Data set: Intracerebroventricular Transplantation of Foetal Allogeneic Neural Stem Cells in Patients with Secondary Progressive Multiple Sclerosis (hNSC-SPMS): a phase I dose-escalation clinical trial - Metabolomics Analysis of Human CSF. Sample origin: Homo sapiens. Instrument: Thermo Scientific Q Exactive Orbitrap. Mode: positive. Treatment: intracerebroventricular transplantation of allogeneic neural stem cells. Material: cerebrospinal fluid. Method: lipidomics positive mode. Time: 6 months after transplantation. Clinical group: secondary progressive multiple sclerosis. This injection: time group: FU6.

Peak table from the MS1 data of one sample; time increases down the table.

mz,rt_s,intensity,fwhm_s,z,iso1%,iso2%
228.0208,45,2.3e5,8,-,-,-
397.0826,45,1.9e5,6,1,33,28
334.1155,45,1.8e5,5,-,-,-
249.0571,45,1.8e5,8,-,-,-
265.0889,45,1.7e5,8,-,-,-
229.0187,45,1.7e5,6,-,-,-
266.0864,45,1.5e5,8,-,-,-
251.0367,45,1.4e5,8,-,-,-
137.7195,45,1.3e5,5,-,-,-
359.1183,45,1.3e5,8,-,-,-
230.0003,45,1.3e5,6,-,-,-
209.0112,45,1.2e5,6,-,-,-
287.0964,45,1.1e5,8,-,-,-
252.0345,45,1.1e5,6,-,-,-
286.0987,45,1.1e5,6,-,-,-
375.0298,45,1.0e5,5,-,-,-
288.0784,45,8.7e4,6,-,-,-
230.9804,45,7.8e4,8,-,-,-
253.9962,45,7.0e4,6,-,-,-
289.0757,45,6.7e4,9,-,-,-
419.0769,45,6.7e4,5,-,-,-
192.9795,45,5.9e4,5,-,-,-
254.0137,45,5.7e4,9,-,-,-
268.0888,45,5.7e4,5,-,-,-
413.0604,45,5.6e4,5,-,-,-
270.0677,45,4.9e4,8,-,-,-
179.8774,45,4.8e4,5,-,-,-
308.1161,45,4.6e4,11,-,-,-
291.1940,45,4.2e4,10,-,-,-
208.0396,45,4.2e4,6,-,-,-
271.0653,45,4.0e4,6,-,-,-
291.0376,45,3.9e4,5,-,-,-
486.9950,45,3.8e4,36,-,-,-
303.0551,45,3.7e4,5,-,-,-
188.1755,45,3.4e4,38,-,-,-
221.1170,45,2.6e4,8,-,-,-
135.0801,47,2.1e5,8,-,-,-
302.0571,47,1.0e5,6,-,-,-
253.0159,47,8.9e4,10,-,-,-
230.9979,47,8.8e4,6,-,-,-
210.9903,47,7.1e4,6,-,-,-
357.1388,47,7.1e4,5,-,-,-
180.9781,47,6.5e4,65,-,-,-
419.0648,47,6.3e4,6,-,-,-
284.0289,47,6.1e4,6,-,-,-
208.0313,47,5.3e4,6,-,-,-
290.0582,47,4.1e4,6,-,-,-
191.0003,47,3.5e4,9,-,-,-
216.2069,47,3.2e4,20,-,-,-
153.1021,47,2.9e4,40,-,-,-
368.9449,47,2.5e4,19,-,-,-
290.9895,47,2.2e4,18,-,-,-
516.3314,48,1.8e5,8,1,27,-
490.2794,48,1.4e5,8,1,22,-
504.2952,48,1.2e5,9,1,34,-
529.2906,48,1.1e5,13,1,32,-
133.0648,48,6.0e4,9,-,-,-
515.2745,48,5.8e4,11,-,-,-
497.2006,48,5.0e4,6,-,-,-
488.2629,48,4.9e4,8,-,-,-
279.1219,48,4.1e4,9,-,-,-
457.1716,48,3.9e4,10,-,-,-
277.1065,48,3.8e4,6,-,-,-
516.2943,48,3.7e4,6,-,-,-
263.1272,48,3.6e4,6,-,-,-
500.2992,48,3.4e4,8,-,-,-
560.3211,48,3.1e4,6,-,-,-
543.3062,48,2.9e4,9,-,-,-
151.0239,48,2.8e4,9,-,-,-
218.1750,48,2.7e4,36,-,-,-
488.2996,49,1.9e5,8,1,33,-
167.0483,49,1.2e5,61,-,-,-
518.3108,49,4.1e4,6,-,-,-
473.5496,49,4.0e4,14,-,-,-
517.2919,49,3.2e4,6,-,-,-
206.1749,49,2.9e4,37,-,-,-
568.9985,49,2.4e4,20,-,-,-
230.1748,49,2.0e4,28,-,-,-
471.0179,50,4.5e4,35,-,-,-
183.0977,50,4.3e4,38,-,-,-
154.0973,50,3.3e4,42,-,-,-
186.1487,50,2.7e4,27,-,-,-
350.0014,50,2.4e4,26,-,-,-
389.0150,52,7.0e4,35,-,-,-
431.0037,52,4.8e4,36,-,-,-
513.0059,52,3.5e4,33,-,-,-
182.0316,52,2.6e4,33,-,-,-
144.0324,52,2.5e4,29,-,-,-
384.9760,52,2.1e4,8,-,-,-
241.0856,53,1.8e5,66,1,11,-
183.0613,53,1.1e5,65,-,-,-
166.0514,53,9.7e4,76,-,-,-
206.0772,53,7.7e4,61,-,-,-
222.0549,53,6.6e4,63,-,-,-
199.0388,53,4.6e4,65,-,-,-
251.2001,53,3.0e4,41,-,-,-
241.0492,53,2.4e4,19,-,-,-
143.0355,53,2.3e4,36,-,-,-
163.0633,53,2.2e4,21,-,-,-
206.9888,53,1.9e4,17,-,-,-
